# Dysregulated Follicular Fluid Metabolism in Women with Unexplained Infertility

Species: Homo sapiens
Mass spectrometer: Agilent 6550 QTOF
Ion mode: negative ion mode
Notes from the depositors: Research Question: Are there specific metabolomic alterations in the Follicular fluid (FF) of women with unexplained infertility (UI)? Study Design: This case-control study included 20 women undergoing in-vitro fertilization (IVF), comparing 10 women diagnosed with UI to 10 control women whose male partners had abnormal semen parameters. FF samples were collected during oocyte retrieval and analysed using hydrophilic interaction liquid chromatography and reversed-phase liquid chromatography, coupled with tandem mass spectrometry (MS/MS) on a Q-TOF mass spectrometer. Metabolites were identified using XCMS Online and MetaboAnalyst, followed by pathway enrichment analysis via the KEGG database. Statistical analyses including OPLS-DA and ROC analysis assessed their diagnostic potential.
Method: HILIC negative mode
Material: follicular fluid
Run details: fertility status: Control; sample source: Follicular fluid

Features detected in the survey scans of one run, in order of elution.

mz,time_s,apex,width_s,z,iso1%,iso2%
715.0066,66,6.8e2,18,-,-,-
577.0033,66,6.8e2,16,-,-,-
905.0208,71,9.8e2,39,-,-,-
754.5372,74,1.8e3,99,-,-,-
862.5091,74,1.6e3,16,-,-,-
782.5436,74,1.5e3,43,-,-,-
366.9322,74,1.2e3,43,-,-,-
921.0213,74,1.2e3,40,-,-,-
939.0228,74,1.1e3,64,-,-,-
889.0179,74,1.1e3,26,-,-,-
987.0319,74,1.1e3,33,-,-,-
997.0245,74,1.1e3,74,-,-,-
991.0281,74,1.0e3,66,-,-,-
967.0218,74,1.0e3,78,-,-,-
947.0227,74,9.9e2,50,-,-,-
815.0116,74,9.9e2,49,-,-,-
913.0153,74,9.8e2,63,-,-,-
955.0207,74,8.8e2,31,-,-,-
430.9683,79,2.1e3,17,-,-,-
718.5232,79,1.8e3,91,-,-,-
927.0170,79,1.2e3,56,-,-,-
907.0191,79,1.1e3,61,-,-,-
895.0136,79,1.1e3,57,-,-,-
881.0213,79,1.1e3,38,-,-,-
887.0219,79,1.0e3,53,-,-,-
791.0101,79,1.0e3,80,-,-,-
875.0173,79,1.0e3,51,-,-,-
835.0137,79,9.8e2,82,-,-,-
941.0256,79,9.6e2,58,-,-,-
894.4750,82,1.8e3,46,1,55,-
865.0188,82,1.3e3,77,-,-,-
745.0130,82,1.3e3,22,-,-,-
827.0157,82,1.2e3,41,-,-,-
961.0211,82,1.2e3,70,-,-,-
879.0225,82,1.1e3,37,-,-,-
845.0119,82,1.1e3,56,-,-,-
919.0200,82,1.1e3,57,-,-,-
837.0146,82,1.1e3,66,-,-,-
723.0135,82,1.1e3,20,-,-,-
917.0234,82,1.1e3,40,-,-,-
873.0205,82,1.0e3,65,-,-,-
937.0210,82,1.0e3,53,-,-,-
977.0286,82,1.0e3,49,-,-,-
711.0064,82,1.0e3,88,-,-,-
885.0172,82,9.9e2,57,-,-,-
831.0180,82,9.7e2,36,-,-,-
779.0138,82,9.6e2,74,-,-,-
773.0088,82,9.6e2,72,-,-,-
993.0312,82,9.5e2,44,-,-,-
727.0041,82,9.5e2,54,-,-,-
703.0109,82,9.3e2,63,-,-,-
697.0065,82,8.9e2,48,-,-,-
860.6198,87,1.9e3,20,-,-,-
862.6353,87,1.8e3,45,-,-,-
447.3029,87,1.8e3,35,-,-,-
839.5711,87,1.5e3,20,-,-,-
904.5721,87,1.4e3,38,-,-,-
945.0240,87,1.2e3,90,-,-,-
859.0209,87,1.1e3,48,-,-,-
803.0133,87,1.1e3,34,-,-,-
701.0013,87,1.1e3,34,-,-,-
973.0281,87,1.1e3,36,-,-,-
681.0057,87,1.0e3,74,-,-,-
861.0154,87,1.0e3,70,-,-,-
775.0105,87,9.5e2,52,-,-,-
949.0287,87,9.3e2,44,-,-,-
911.0131,87,9.3e2,30,-,-,-
799.0136,87,9.2e2,84,-,-,-
753.0085,87,8.9e2,52,-,-,-
877.5577,91,1.8e3,51,-,-,-
743.5921,91,1.7e3,42,-,-,-
269.2056,91,1.5e3,47,-,-,-
383.3440,91,1.3e3,17,-,-,-
801.5971,91,1.2e3,22,-,-,-
689.0073,91,1.1e3,78,-,-,-
733.0062,91,1.1e3,76,-,-,-
829.0148,91,1.1e3,26,-,-,-
977.0143,91,1.0e3,61,-,-,-
921.5512,91,9.9e2,22,-,-,-
317.0864,96,1.2e3,37,-,-,-
485.2179,96,1.1e3,23,-,-,-
330.9766,96,1.1e3,26,-,-,-
487.1552,96,1.1e3,34,-,-,-
891.0180,96,1.0e3,67,-,-,-
276.0418,99,1.5e3,37,-,-,-
232.9728,99,1.2e3,30,-,-,-
288.0608,99,1.2e3,47,-,-,-
841.0139,99,1.1e3,91,-,-,-
849.0084,99,1.0e3,84,-,-,-
763.0040,99,9.9e2,101,-,-,-
903.5718,106,1.9e3,45,-,-,-
906.5843,106,1.8e3,34,-,-,-
908.4339,106,1.4e3,18,-,-,-
388.1237,106,1.4e3,39,-,-,-
869.4488,106,1.2e3,27,-,-,-
291.0948,106,1.1e3,18,-,-,-
529.2395,106,1.0e3,26,-,-,-
773.5573,109,2.1e3,73,-,-,-
199.0020,109,1.8e3,36,-,-,-
719.5189,109,1.7e3,65,-,-,-
799.4812,109,1.7e3,31,-,-,-
808.5961,109,1.7e3,30,1,81,-
910.4366,109,1.6e3,79,-,-,-
799.6497,109,1.5e3,37,-,-,-
813.4527,109,1.5e3,37,-,-,-
329.0866,109,1.4e3,34,-,-,-
881.5754,109,1.3e3,34,-,-,-
838.6292,109,1.1e3,21,-,-,-
414.1385,109,8.9e2,23,-,-,-
811.4546,114,1.9e3,37,-,-,-
341.1929,114,1.8e3,19,-,-,-
313.1598,114,1.8e3,39,-,-,-
700.5127,114,1.6e3,36,-,-,-
673.5108,114,1.6e3,42,-,-,-
532.9161,114,1.5e3,24,-,-,-
313.2308,117,2.0e3,45,-,-,-
197.0627,117,1.4e3,24,-,-,-
126.9010,117,1.4e3,37,-,-,-
363.2423,117,1.4e3,31,-,-,-
121.0252,117,1.1e3,25,-,-,-
716.5086,122,1.8e3,71,-,-,-
152.0305,122,1.8e3,33,-,-,-
310.1678,122,1.5e3,20,-,-,-
707.4769,122,1.4e3,34,-,-,-
123.0412,125,2.1e3,27,-,-,-
898.4757,125,2.0e3,73,-,-,-
611.4301,125,1.6e3,16,-,-,-
133.0616,125,1.4e3,30,-,-,-
409.3169,125,1.3e3,20,-,-,-
507.4288,125,1.3e3,23,-,-,-
874.5748,129,2.0e3,27,-,-,-
609.4195,129,1.9e3,18,-,-,-
900.4817,129,1.8e3,73,-,-,-
728.5384,129,1.6e3,58,-,-,-
912.6363,129,1.6e3,19,-,-,-
906.5160,129,1.5e3,73,-,-,-
867.5327,129,1.5e3,19,-,-,-
894.4696,129,1.5e3,57,-,-,-
892.4566,129,1.4e3,82,-,-,-
882.5971,129,1.4e3,15,-,-,-
890.4522,129,1.2e3,61,-,-,-
810.5468,132,2.2e3,24,-,-,-
697.4762,132,2.1e3,19,-,-,-
609.4587,132,1.8e3,132,-,-,-
433.3210,132,1.7e3,31,-,-,-
977.0120,132,1.2e3,37,-,-,-
799.0165,132,1.1e3,76,-,-,-
957.0180,136,2.1e3,43,-,-,-
949.0163,136,2.1e3,20,-,-,-
855.0066,136,2.1e3,37,-,-,-
849.0136,136,2.1e3,70,-,-,-
885.0119,136,2.1e3,42,-,-,-
979.0217,136,2.1e3,37,-,-,-
943.0135,136,2.1e3,30,-,-,-
899.0138,136,2.1e3,19,-,-,-
893.0124,136,2.0e3,30,-,-,-
921.0137,136,2.0e3,20,-,-,-
929.0189,136,2.0e3,55,-,-,-
901.0158,136,2.0e3,79,-,-,-
955.0210,136,2.0e3,74,-,-,-
831.0100,136,2.0e3,28,-,-,-
965.0192,136,2.0e3,65,-,-,-
859.0082,136,2.0e3,26,-,-,-
786.5508,136,2.0e3,23,-,-,-
991.0195,136,2.0e3,65,-,-,-
967.0181,136,2.0e3,59,-,-,-
925.0152,136,1.9e3,45,-,-,-
837.0075,136,1.9e3,31,-,-,-
865.0104,136,1.9e3,58,-,-,-
951.0171,136,1.9e3,45,-,-,-
879.0166,136,1.9e3,61,-,-,-
969.0197,136,1.9e3,59,-,-,-
825.0099,136,1.8e3,55,-,-,-
847.0150,136,1.8e3,77,-,-,-
897.0148,136,1.8e3,34,-,-,-
939.0151,136,1.8e3,55,-,-,-
871.0140,136,1.8e3,49,-,-,-
895.0166,136,1.8e3,177,-,-,-
877.0093,136,1.7e3,65,-,-,-
853.0092,136,1.7e3,20,-,-,-
905.0098,136,1.7e3,26,-,-,-
799.0078,136,1.7e3,41,-,-,-
944.5523,136,1.7e3,15,-,-,-
888.5245,136,1.7e3,39,-,-,-
797.0141,136,1.7e3,186,-,-,-
861.0126,136,1.6e3,42,-,-,-
875.0130,136,1.6e3,53,-,-,-
851.0137,136,1.6e3,204,-,-,-
873.0092,136,1.6e3,32,-,-,-
917.0202,136,1.5e3,207,-,-,-
909.0189,136,1.5e3,177,-,-,-
843.0132,136,1.5e3,210,-,-,-
777.0128,136,1.5e3,29,-,-,-
749.0084,136,1.4e3,157,-,-,-
765.0106,136,1.3e3,216,-,-,-
739.0063,136,1.3e3,139,-,-,-
933.0238,141,1.3e3,49,-,-,-
464.3051,144,1.8e3,29,-,-,-
862.5064,144,1.4e3,19,2,143,-
782.5423,144,1.3e3,29,-,-,-
